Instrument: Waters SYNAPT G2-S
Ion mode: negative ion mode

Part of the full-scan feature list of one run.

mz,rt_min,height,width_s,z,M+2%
392.036,14.33,3.8e4,11,-,-
195.049,14.33,3.7e4,15,-,-
395.069,14.33,3.6e4,9,-,-
337.024,14.33,3.3e4,23,-,-
339.058,14.33,3.2e4,11,-,-
359.041,14.33,2.8e4,9,-,-
213.091,14.33,2.3e4,9,-,-
339.979,14.33,1.8e4,11,-,-
585.123,14.38,5.1e5,25,1,-
265.110,14.38,4.2e5,15,1,10
459.164,14.38,3.8e5,15,1,-
200.985,14.38,3.4e5,23,1,7
515.082,14.38,3.3e5,23,1,-
151.076,14.38,3.1e5,27,1,-
389.121,14.38,1.1e5,23,1,-
507.047,14.38,9.4e4,17,-,-
406.982,14.38,7.3e4,19,-,-
247.025,14.38,6.8e4,21,-,-
455.041,14.38,6.6e4,11,-,-
421.108,14.38,6.1e4,21,-,-
513.069,14.38,5.7e4,15,-,-
229.015,14.38,5.4e4,29,-,-
349.088,14.38,5.1e4,34,-,-
377.069,14.38,4.4e4,29,-,-
237.037,14.38,2.9e4,19,-,-
111.008,14.38,2.0e4,9,-,-
462.971,14.41,9.0e4,13,-,-
254.981,14.41,7.1e4,27,-,-
383.025,14.41,4.6e4,27,-,-
230.987,14.41,4.0e4,19,-,-
261.000,14.41,3.6e4,15,-,-
289.074,14.41,3.4e4,19,-,-
277.013,14.41,3.3e4,11,-,-
251.054,14.41,3.2e4,19,-,-
360.964,14.41,2.9e4,13,-,-
135.970,14.45,4.7e5,10,-,-
401.033,14.45,2.5e5,19,1,-
427.029,14.45,8.8e4,38,-,-
447.018,14.45,6.8e4,21,-,-
184.942,14.45,6.5e4,11,-,-
